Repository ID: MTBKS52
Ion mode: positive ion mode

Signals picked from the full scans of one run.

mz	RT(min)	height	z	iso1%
610.286	4.03	6.0e1	-	-
373.105	4.03	3.0e1	-	-
109.069	4.03	1.1e1	-	-
272.121	4.03	5.8e1	-	-
127.079	4.03	5.3e1	-	-
158.967	4.03	3.9e1	-	-
158.010	4.03	9.1e0	-	-
128.956	4.04	2.3e1	-	-
452.236	4.05	3.8e1	-	-
603.129	4.05	2.6e1	-	-
587.149	4.06	5.0e1	-	-
185.995	4.06	1.0e1	-	-
436.030	4.08	3.9e1	-	-
340.802	4.08	1.7e1	-	-
377.037	4.08	1.7e1	-	-
359.172	4.08	1.6e1	-	-
322.190	4.11	5.9e1	-	-
610.274	4.11	4.8e1	-	-
102.096	4.11	2.2e1	-	-
465.114	4.11	2.1e1	-	-
447.103	4.12	4.7e1	-	-
159.108	4.13	4.7e1	-	-
158.969	4.13	3.7e1	-	-
774.206	4.14	3.7e1	-	-
445.123	4.15	3.3e1	-	-
603.118	4.15	2.9e1	-	-
330.561	4.15	2.6e1	-	-
1167.289	4.15	2.1e1	-	-
130.969	4.15	2.0e1	-	-
957.121	4.15	1.7e1	-	-
141.057	4.15	1.7e1	-	-
642.286	4.15	1.2e1	-	-
619.087	4.16	4.9e1	-	-
588.141	4.16	1.8e1	-	-
700.385	4.16	1.3e1	-	-
111.023	4.18	2.5e1	-	-
158.966	4.19	3.5e1	-	-
177.120	4.20	9.1e0	-	-
177.056	4.21	2.7e1	-	-
656.211	4.22	6.1e1	-	-
112.020	4.22	1.2e1	-	-
113.970	4.23	4.3e1	-	-
801.251	4.24	5.4e1	1	57
593.157	4.25	3.6e1	-	-
201.017	4.25	1.4e1	-	-
168.071	4.25	4.3e1	-	-
581.161	4.25	2.6e1	-	-
1836.414	4.28	3.4e1	-	-
1212.324	4.28	2.7e1	-	-
1189.343	4.29	6.1e1	1	52
529.056	4.29	2.8e1	-	-
1213.306	4.29	2.1e1	-	-
325.049	4.29	2.1e1	-	-
738.083	4.29	2.0e1	-	-
598.423	4.30	5.2e1	-	-
595.414	4.30	3.9e1	-	-
339.079	4.30	4.5e1	-	-
536.242	4.31	3.2e1	-	-
577.166	4.32	5.7e1	-	-
111.990	4.33	9.2e0	-	-
128.956	4.34	3.8e1	-	-
185.991	4.34	1.1e1	-	-
110.024	4.34	1.0e1	-	-
130.972	4.35	3.2e1	-	-
112.019	4.35	1.3e1	-	-
186.967	4.36	1.6e1	-	-
143.958	4.36	9.6e0	-	-
158.968	4.36	4.6e1	-	-
337.068	4.38	5.5e1	-	-
105.040	4.38	5.4e1	-	-
608.976	4.38	1.1e1	-	-
755.195	4.39	5.5e1	-	-
406.065	4.39	2.3e1	-	-
774.231	4.39	1.5e1	-	-
1382.394	4.41	3.3e1	-	-
143.111	4.41	1.8e1	-	-
623.139	4.41	4.1e1	-	-
820.190	4.41	2.3e1	-	-
1464.310	4.41	2.1e1	-	-
516.300	4.41	1.3e1	-	-
819.208	4.42	6.1e1	-	-
1412.402	4.42	6.1e1	-	-
841.143	4.42	3.4e1	-	-
1305.293	4.42	2.7e1	-	-
683.094	4.42	1.2e1	-	-
802.206	4.43	2.3e1	-	-
1465.285	4.43	2.2e1	-	-
649.126	4.44	1.2e1	-	-
201.021	4.46	1.4e1	-	-
804.782	4.47	2.9e1	-	-
197.125	4.48	1.2e1	-	-
736.745	4.49	5.1e1	-	-
496.225	4.49	2.3e1	-	-
483.242	4.50	4.9e1	-	-
111.024	4.50	2.9e1	-	-
593.163	4.52	4.7e1	-	-
598.178	4.52	1.1e1	-	-
115.971	4.52	1.1e1	-	-
374.237	4.52	4.5e1	-	-
716.169	4.53	3.7e1	-	-
